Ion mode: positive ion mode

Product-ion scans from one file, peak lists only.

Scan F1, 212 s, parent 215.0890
# m/z	интенсивность
215.0898	100
52.1254	44
112.8322	43

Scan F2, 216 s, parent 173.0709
# m/z	интенсивность
173.0707	100
90.9036	95
149.9419	53
166.0071	37

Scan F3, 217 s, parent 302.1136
# m/z	интенсивность
302.1143	100
138.0553	30
70.0651	24
274.1163	24
202.9055	19
150.0659	18

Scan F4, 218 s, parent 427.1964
# m/z	интенсивность
59.8555	100
60.5092	97
147.3319	97
59.1277	86

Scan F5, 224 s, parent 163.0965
# m/z	интенсивность
95.0493	100
51.6274	96
71.5936	94
41.0552	83
53.5636	78

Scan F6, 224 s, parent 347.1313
# m/z	интенсивность
347.1330	100
76.8995	41
239.7142	35
75.3609	31
187.2582	30
85.7034	30

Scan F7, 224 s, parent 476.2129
# m/z	интенсивность
422.4800	100
217.1271	93
179.1153	90
309.3785	84

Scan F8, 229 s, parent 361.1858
# m/z	интенсивность
95.9772	100
332.3531	90
67.4210	88
66.7984	81
57.6252	80

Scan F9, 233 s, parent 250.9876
# m/z	интенсивность
190.0865	100
51.8314	89
155.2917	86
159.6981	78
54.5007	74

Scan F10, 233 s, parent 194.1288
# m/z	интенсивность
194.1289	100
47.0158	23
73.7708	23

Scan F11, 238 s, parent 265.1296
# m/z	интенсивность
70.0652	100
138.0919	52
86.7816	48
63.8122	46
124.3594	40

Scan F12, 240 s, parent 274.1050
# m/z	интенсивность
91.4896	100
89.5239	94
274.1063	93

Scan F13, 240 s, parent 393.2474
# m/z	интенсивность
393.2496	100
112.0891	32
150.9321	30
200.7813	29

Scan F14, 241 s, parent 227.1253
# m/z	интенсивность
100.1123	100
55.0542	48
211.5439	38
97.4317	36
98.5029	32
141.7171	32
151.5801	31

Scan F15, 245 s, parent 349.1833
# m/z	интенсивность
349.1859	100
51.7992	57
86.2175	57

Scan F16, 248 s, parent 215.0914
# m/z	интенсивность
163.9771	100
48.9372	87
151.1708	83

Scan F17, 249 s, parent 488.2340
# m/z	интенсивность
71.0489	100
54.1852	77
117.1743	73
119.7660	71
65.2027	70
75.0678	70
204.7217	70
71.5333	68

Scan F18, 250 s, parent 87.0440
# m/z	интенсивность
87.0441	100
41.8803	57

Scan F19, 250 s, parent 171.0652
# m/z	интенсивность
171.0651	100
72.0443	23
46.0651	16
110.0359	11

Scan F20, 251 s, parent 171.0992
# m/z	интенсивность
46.0652	100
72.0444	54
148.9759	47
117.8931	44

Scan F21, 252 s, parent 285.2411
# m/z	интенсивность
100.1122	100
285.2401	39
93.0867	21
80.8870	21

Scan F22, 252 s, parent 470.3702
# m/z	интенсивность
470.3682	100
100.1119	77
55.0542	38
100.0763	18
216.0799	12

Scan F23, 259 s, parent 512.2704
# m/z	интенсивность
501.5632	100
165.8040	96
56.0391	94
58.9073	89

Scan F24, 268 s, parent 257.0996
# m/z	интенсивность
197.0674	100
162.7117	96
57.1860	92
163.7082	85
222.7058	83
107.4362	82
67.1479	76

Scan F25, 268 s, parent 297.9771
# m/z	интенсивность
143.4036	100
96.0845	96
185.9258	95
141.3392	92

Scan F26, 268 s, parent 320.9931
# m/z	интенсивность
251.9719	100
205.9659	90
55.9346	38
223.9763	34
54.0409	29

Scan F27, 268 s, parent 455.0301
# m/z	интенсивность
163.0386	100
117.0330	43
193.9805	39
89.0388	37
229.1176	35

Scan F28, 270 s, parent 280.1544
# m/z	интенсивность
221.0818	100
74.0598	43
59.7046	42
107.6643	38
241.6062	36

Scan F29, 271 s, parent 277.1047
# m/z	интенсивность
77.7985	100
56.7966	81

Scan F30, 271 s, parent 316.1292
# m/z	интенсивность
316.1297	100
108.3678	38
54.1656	36
100.2748	34
145.4419	33
100.8915	31

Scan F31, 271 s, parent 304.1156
# m/z	интенсивность
304.1148	100
180.8884	69
208.8829	37
214.1696	26
294.8255	24

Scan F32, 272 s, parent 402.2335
# m/z	интенсивность
56.5486	100
194.5963	100
247.3302	91
111.3421	75
83.9941	71

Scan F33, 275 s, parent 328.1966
# m/z	интенсивность
73.0285	100
89.0594	83
86.9573	37
107.1455	37
92.9688	36

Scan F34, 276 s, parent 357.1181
# m/z	интенсивность
177.0547	100
88.9809	65
354.7224	65
328.2296	60
65.0917	58

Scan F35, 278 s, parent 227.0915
# m/z	интенсивность
75.7893	100
132.1275	96
115.4623	90
100.1122	88
62.7460	84
140.3322	81

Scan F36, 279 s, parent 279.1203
# m/z	интенсивность
279.1203	100
204.0344	41
67.5175	36
62.9326	35
103.6095	30
79.8242	29
55.5322	29

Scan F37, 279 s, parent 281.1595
# m/z	интенсивность
87.0440	100
275.2504	9
52.5147	9
161.2957	9
78.5819	8
89.2121	8

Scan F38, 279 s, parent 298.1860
# m/z	интенсивность
87.0440	100
62.4877	6
138.7400	6
120.1234	6
56.1748	6
182.5992	5
50.7867	5
120.4783	5
181.8494	5

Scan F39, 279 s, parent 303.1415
# m/z	интенсивность
303.1424	100
180.8878	40
117.7111	33
124.9561	31
66.2230	29
56.2826	26

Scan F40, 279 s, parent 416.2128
# m/z	интенсивность
103.0389	100
78.5009	36
63.4669	31
350.1681	31
132.2230	31

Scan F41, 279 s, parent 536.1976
# m/z	интенсивность
116.8736	100
155.5230	99
121.2318	95
104.2072	90
65.2956	87
59.7572	86
68.1858	85
94.5571	83
116.8109	83

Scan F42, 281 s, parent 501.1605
# m/z	интенсивность
193.0490	100
160.5174	20
61.5903	17
149.3862	17
76.6923	16
131.2863	16
98.1594	16

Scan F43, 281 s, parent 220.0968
# m/z	интенсивность
220.0974	100
89.7878	14

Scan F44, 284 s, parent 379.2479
# m/z	интенсивность
185.0421	100
217.0474	30
247.9555	4
72.9173	4
61.0146	3
94.1280	3

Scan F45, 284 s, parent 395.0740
# m/z	интенсивность
66.1828	100
146.6367	95
172.3436	95
87.7052	93
130.7065	90

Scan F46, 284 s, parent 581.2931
# m/z	интенсивность
581.3018	100
236.5232	50
97.7752	44
112.5350	44
433.8226	44
126.7598	43

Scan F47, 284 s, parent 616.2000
# m/z	интенсивность
160.2855	100
199.5085	91
199.2111	89
190.6252	79
147.5536	75

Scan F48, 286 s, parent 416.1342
# m/z	интенсивность
74.0599	100
262.1061	67
71.7707	61
85.0190	60
104.7024	60
116.5964	60
119.3093	57

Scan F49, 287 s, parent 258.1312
# m/z	интенсивность
258.1324	100
69.6789	46
124.7094	45
81.7999	45
138.5192	41
222.3164	40
163.0836	38

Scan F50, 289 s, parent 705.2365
# m/z	интенсивность
705.2312	100
193.0420	24
456.0786	20
307.7254	19

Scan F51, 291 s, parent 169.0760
# m/z	интенсивность
169.0762	100
60.9465	5
72.8817	5
151.9231	5
166.1940	5
144.1532	5
77.8821	5
41.0393	5
134.9813	5
63.9097	4
52.9676	4
56.0497	4
67.9154	4
151.9077	4

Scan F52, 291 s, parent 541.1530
# m/z	интенсивность
379.1015	100
79.0194	46
70.0193	45
414.1543	44
93.1088	42

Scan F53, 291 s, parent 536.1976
# m/z	интенсивность
177.0556	100
126.6401	37

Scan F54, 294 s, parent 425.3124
# m/z	интенсивность
425.3140	100
100.0389	79
100.1122	66
156.1859	64
290.1898	61
182.8132	54

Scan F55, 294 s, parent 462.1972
# m/z	интенсивность
50.3306	100
91.7043	100
59.8318	98
332.1172	96
70.1906	89
58.9185	84
124.8973	84
184.5672	79

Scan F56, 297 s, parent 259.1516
# m/z	интенсивность
259.1515	100
164.1834	15
62.2883	13
63.2561	13
76.5514	12
102.7715	12
233.5366	12

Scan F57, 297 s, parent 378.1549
# m/z	интенсивность
216.1008	100
328.6998	45
337.4183	43
59.8972	39
258.1057	36

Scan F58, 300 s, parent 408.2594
# m/z	интенсивность
394.2988	100
221.0712	98
314.3829	92
63.0190	90

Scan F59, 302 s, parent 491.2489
# m/z	интенсивность
183.1380	100
56.4340	57
55.9569	52
312.3988	51
236.0158	49

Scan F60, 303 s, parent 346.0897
# m/z	интенсивность
77.3534	100
124.1954	97
139.4715	86
149.3315	86
